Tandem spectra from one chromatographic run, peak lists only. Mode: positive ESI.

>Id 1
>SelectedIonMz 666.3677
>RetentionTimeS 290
"m/z","Height (%)"
"666.3638","100"
"621.3100","83"
"509.1837","10"
"565.2446","7"

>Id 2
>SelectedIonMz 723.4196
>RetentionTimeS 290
"m/z","Height (%)"
"723.4210","100"
"622.3190","9"
"622.2952","7"
"621.3090","7"
"100.1137","6"
"509.1931","6"
"624.3287","6"
"103.0882","5"
"624.3082","4"
"335.1843","2"

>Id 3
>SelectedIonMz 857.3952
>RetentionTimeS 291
"m/z","Height (%)"
"237.0843","100"
"857.3831","44"
"672.5052","21"
"195.0369","18"

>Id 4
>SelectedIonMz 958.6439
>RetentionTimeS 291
"m/z","Height (%)"
"621.3090","100"
"958.6390","45"
"565.2454","11"
"509.1837","9"

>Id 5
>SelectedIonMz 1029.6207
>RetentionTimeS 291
"m/z","Height (%)"
"643.2892","100"
"1029.6271","39"
"622.3118","10"
"621.3036","8"

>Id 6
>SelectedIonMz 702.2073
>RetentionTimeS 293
"m/z","Height (%)"
"702.2123","100"
"643.2905","79"
"355.0707","69"
"644.2910","65"
"371.1008","59"
"429.0896","46"
"445.1206","41"
"341.0183","31"
"281.0518","21"
"266.9976","15"

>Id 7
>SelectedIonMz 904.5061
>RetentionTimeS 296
"m/z","Height (%)"
"904.5079","100"
"719.4990","14"
"207.9996","5"
"627.5276","5"
"621.3069","5"
"697.5303","3"
"842.4518","3"
"824.4861","3"
"604.5324","3"
"817.4656","2"

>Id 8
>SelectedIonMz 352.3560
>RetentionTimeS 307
"m/z","Height (%)"
"352.3599","100"
"232.9849","66"
"293.0025","36"
"148.8920","14"
"250.9943","13"
"335.3253","13"
"146.8751","10"
"292.0136","9"
"317.3171","9"
"59.0664","8"

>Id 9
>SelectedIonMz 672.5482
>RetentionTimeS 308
"m/z","Height (%)"
"655.4470","100"
"521.3670","55"
"503.3726","46"
"386.2996","25"
"414.3052","23"
"547.0279","20"
"120.0909","18"
"443.3959","18"
"307.2419","17"
"555.4163","17"

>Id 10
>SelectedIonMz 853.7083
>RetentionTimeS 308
"m/z","Height (%)"
"576.5054","100"
"853.7054","40"
"575.5062","39"
"541.4014","36"
"836.5306","13"
"836.6703","12"
"836.5674","10"
"836.7277","5"
"117.0882","5"

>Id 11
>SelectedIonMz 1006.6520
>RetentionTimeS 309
"m/z","Height (%)"
"1006.6589","100"
"709.3192","13"
"623.4955","12"
"765.3945","12"
"944.4703","10"
"821.4373","9"
"943.4553","8"
"653.2530","7"
"803.4556","7"
"663.4695","5"

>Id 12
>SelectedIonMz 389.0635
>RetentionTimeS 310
"m/z","Height (%)"
"195.0360","100"
"116.9681","31"
"371.0546","19"
"389.0636","6"
"134.9785","4"

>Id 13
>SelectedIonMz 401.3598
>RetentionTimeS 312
"m/z","Height (%)"
"289.0682","100"
"340.9679","49"
"383.3242","29"
"301.1342","29"
"296.9535","29"
"59.0620","28"
"383.3590","26"
"207.1448","24"
"341.1085","18"
"383.3394","7"

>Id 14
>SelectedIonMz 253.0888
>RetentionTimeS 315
"m/z","Height (%)"
"195.0356","100"
"116.9684","78"
"59.0628","46"
"253.0878","12"
"134.9786","5"

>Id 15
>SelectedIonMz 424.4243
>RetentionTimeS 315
"m/z","Height (%)"
"424.4258","100"
"59.0629","95"
"407.3439","69"
"149.0233","28"
"407.2886","26"
"239.1552","25"
"165.0858","17"
"213.2164","15"
"239.1428","11"
"329.3107","9"

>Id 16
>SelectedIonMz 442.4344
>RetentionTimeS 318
"m/z","Height (%)"
"59.0630","100"
"384.3162","46"
"407.2545","16"
"256.9992","9"
"100.1177","8"
"155.0116","7"

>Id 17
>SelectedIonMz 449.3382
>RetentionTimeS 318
"m/z","Height (%)"
"59.0623","100"
"255.0032","42"
"116.9667","28"
"195.0362","27"
"431.0086","21"
"273.0122","17"
"244.8152","16"
"431.0350","10"
"255.0182","8"
"100.1155","8"

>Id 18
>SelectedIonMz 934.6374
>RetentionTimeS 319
"m/z","Height (%)"
"934.6382","100"
"749.4261","31"
"693.3637","21"
"527.3005","19"
"637.2994","16"
"731.4156","15"
"471.2387","11"
"581.2377","11"
"805.4878","11"
"675.3532","9"

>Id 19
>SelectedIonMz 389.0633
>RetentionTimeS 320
"m/z","Height (%)"
"195.0360","100"
"116.9679","28"
"371.0533","19"
"389.0645","6"
"134.9780","4"

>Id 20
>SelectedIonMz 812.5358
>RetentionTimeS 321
"m/z","Height (%)"
"812.5350","100"
"627.5212","92"
"623.5015","67"
"795.5256","12"
"625.5127","9"
"626.5139","7"
"625.5300","4"
"630.4229","4"

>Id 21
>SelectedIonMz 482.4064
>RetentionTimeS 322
"m/z","Height (%)"
"482.4046","100"
"283.1723","48"
"465.3856","21"
"89.0601","18"
"441.2974","16"
"133.0838","12"
"383.3216","8"
"465.4032","4"
"447.3797","2"
"394.3994","2"

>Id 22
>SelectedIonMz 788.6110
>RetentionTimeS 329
"m/z","Height (%)"
"603.5255","100"
"788.6110","55"
"602.5199","15"
"184.0730","13"
"601.5220","10"
"599.4983","5"

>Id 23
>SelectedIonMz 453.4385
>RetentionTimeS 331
"m/z","Height (%)"
"88.0772","100"
"453.4442","39"
"259.0635","14"
"217.0173","12"
"435.3856","6"
"418.3776","6"
"436.3977","4"
"240.1511","4"

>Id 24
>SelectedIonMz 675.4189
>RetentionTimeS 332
"m/z","Height (%)"
"675.4210","100"
"184.0725","14"
"657.5259","2"
"673.3444","1"
"509.2620","1"
"673.2547","1"
"577.5035","1"

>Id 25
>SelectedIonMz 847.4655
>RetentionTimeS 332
"m/z","Height (%)"
"750.5824","100"
"195.0353","28"
"830.5464","15"
"662.6251","10"
"767.5852","5"
"401.1976","5"

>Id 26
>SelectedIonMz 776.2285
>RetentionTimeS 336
"m/z","Height (%)"
"776.2272","100"
"355.0692","36"
"371.1012","34"
"445.1177","22"
"429.0866","19"
"281.0484","18"
"341.0185","14"
"741.1887","14"
"503.1053","12"
"266.9994","7"

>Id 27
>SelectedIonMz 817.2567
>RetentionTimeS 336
"m/z","Height (%)"
"817.2581","100"
"59.0630","12"
"737.5314","9"
"184.0748","6"
"628.5275","6"
"195.0370","5"
"757.4569","3"
"636.6121","3"
"623.1556","2"
"607.0546","2"

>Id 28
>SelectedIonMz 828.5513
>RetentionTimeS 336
"m/z","Height (%)"
"828.5511","100"
"551.5011","64"
"184.0732","14"
"811.5402","10"

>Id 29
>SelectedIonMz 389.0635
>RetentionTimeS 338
"m/z","Height (%)"
"195.0363","100"
"116.9681","27"
"371.0541","18"
"389.0651","6"
"134.9787","4"

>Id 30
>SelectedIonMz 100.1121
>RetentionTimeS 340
"m/z","Height (%)"
"55.0576","100"
"83.0883","70"
"100.1145","50"

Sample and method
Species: Mus musculus
Study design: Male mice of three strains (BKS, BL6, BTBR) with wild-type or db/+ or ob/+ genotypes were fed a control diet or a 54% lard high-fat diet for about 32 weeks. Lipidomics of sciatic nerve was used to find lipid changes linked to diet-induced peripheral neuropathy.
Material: sciatic nerve
Method: QTOF positive mode
Genotype: wild type
Treatment: high-fat diet (54% kcal lard)
Strain: BL6 (C57BL/6J)
Time: 36 weeks of age
Data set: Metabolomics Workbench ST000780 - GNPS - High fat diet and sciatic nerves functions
